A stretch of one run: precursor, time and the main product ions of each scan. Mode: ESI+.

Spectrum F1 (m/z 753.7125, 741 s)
strong (>30%): 685.8514 709.8081 711.8084 686.8553 710.8120 712.8141
medium (5-30%): 687.8557 227.0906 713.8185 693.7715 685.9185 696.7609 653.7103
weak (<5%): 688.8588 686.4525 257.2394 385.4083 686.1673

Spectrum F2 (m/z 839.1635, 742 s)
strong (>30%): 227.0877 173.1821 159.0593 431.1743 703.2874
medium (5-30%): 567.2313 363.1433 635.2565 563.8141 771.3290 175.2274 364.1435 229.0863 228.0962 175.1987 559.8085 499.1993 217.0501

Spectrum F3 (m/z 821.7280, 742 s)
strong (>30%): 685.8499 686.8527
medium (5-30%): 227.0918 799.0270 687.8511 703.8689 688.8672 161.2069 687.3498 630.8893 663.8925 689.9092 747.8889 551.6486 776.1136 138.1091 119.0447 157.1740

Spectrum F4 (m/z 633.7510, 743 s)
strong (>30%): 227.0871 363.1473 159.0565
medium (5-30%): 431.1774 295.1160 499.1983 365.1470 631.8244 296.1358 567.2310 431.2558 401.4688 227.1263 91.0347 545.8947 309.3582 163.2100 433.1766

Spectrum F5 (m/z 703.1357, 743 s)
strong (>30%): 495.5658 663.8556 227.0861 431.1746 551.6614
medium (5-30%): 607.7564 363.1441 633.8909 439.4679 567.2326 136.1178 159.0598 499.2040 699.4225 496.5789 634.8909 500.2050 567.2982

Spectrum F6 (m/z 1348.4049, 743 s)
strong (>30%): 685.8472 686.8530
medium (5-30%): 687.8561 635.2567 797.2614
weak (<5%): 295.1125 975.4010 631.8798 687.2352 767.6693 796.8961 657.7729 703.3270 683.7331 567.2438 433.4702 741.3820 942.8718

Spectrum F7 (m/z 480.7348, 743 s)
strong (>30%): 227.0887 175.0407 185.2370 244.0959 284.9938

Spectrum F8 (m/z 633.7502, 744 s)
strong (>30%): 227.0871 363.1442 431.1730
medium (5-30%): 159.0583 631.7984 499.2053 598.7759 483.8137 591.8262 393.4368 586.8153 630.8730 167.1649 91.0285 351.0076 602.6153 321.0512 510.8694

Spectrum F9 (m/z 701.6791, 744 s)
strong (>30%): 431.1729 227.0881 159.0595 363.1478
medium (5-30%): 633.8815 699.4067 567.2289 432.1759 570.2361 698.9138 699.9982 635.2580 685.8667 499.2018 363.2208 171.1621 293.1426 257.2648

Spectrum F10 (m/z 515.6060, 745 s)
strong (>30%): 483.6689 229.2097 243.0767 485.6786 227.0961 513.1304 381.2615 363.1488 513.3288 308.0570 133.1407 311.3146 427.4404 513.6716 335.9682 501.7015 484.6775

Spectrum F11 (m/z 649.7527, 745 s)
strong (>30%): 519.6791 520.6826
medium (5-30%): 207.2232 631.8739 521.6847 507.6787 208.2274 263.2827 647.8233
weak (<5%): 647.8752 475.6986 632.8838 490.6625 518.6671 336.3483 237.2479 227.0864 235.2757

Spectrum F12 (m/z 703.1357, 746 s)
strong (>30%): 431.1746 227.0881 495.5667 663.8535 551.6635
medium (5-30%): 499.2081 159.0588 607.7625 363.1431 634.9045 567.2368 633.8831 591.7496 295.1192 439.4623 700.0584 472.8032 500.2054

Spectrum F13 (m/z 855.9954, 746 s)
strong (>30%): 854.1696 227.0864 585.8018 519.6729 649.8931
medium (5-30%): 720.2827 159.0606 699.9879 853.1569 385.2094 197.2204 229.8252 679.0573 671.8805 583.2295 305.3558 757.9721 854.1119

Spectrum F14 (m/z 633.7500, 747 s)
strong (>30%): 631.6809 363.0349 431.0439 227.0176
medium (5-30%): 159.0099 569.4822 499.0510 631.7814 321.3334 344.6813 295.0265 567.0598 264.2762 277.2336 355.3260 630.6113 263.2096 157.0341

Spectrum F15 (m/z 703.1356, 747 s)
strong (>30%): 431.0438 227.0198 495.4154 663.6514 363.0365
medium (5-30%): 633.6931 159.0101 701.6109 499.0531 432.0518 567.0549 551.4903 635.0653 634.6994 228.0200 607.5758 700.2091 439.3299

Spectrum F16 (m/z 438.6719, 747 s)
strong (>30%): 371.2699 326.9759 159.0131
medium (5-30%): 373.2845 202.9678 355.0934 316.7184 393.2669 406.3508 369.2581 216.9904 305.0756 385.0966 372.2758

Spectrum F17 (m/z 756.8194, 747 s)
strong (>30%): 712.5997 713.5979
medium (5-30%): 673.7419 355.3700 674.7379 685.6403 711.5919 371.3414 618.7108 754.6543 754.0763 754.8547 753.6447 159.0203 395.4643 245.2766 230.2717 421.0056

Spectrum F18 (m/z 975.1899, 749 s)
strong (>30%): 226.9477 362.9271 430.9124 838.8394
medium (5-30%): 702.8588 158.9671 906.8160 770.8494 634.8609 348.1824 498.8996 270.3105 315.1780 469.9443 227.9481 792.3496 973.5801 158.9478

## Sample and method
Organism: Cyanobacteria
MS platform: maXis
Preparation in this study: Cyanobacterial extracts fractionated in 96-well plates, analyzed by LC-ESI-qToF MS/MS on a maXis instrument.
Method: LC-ESI-qToF MS/MS, maXis
Data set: Cyanobacteria
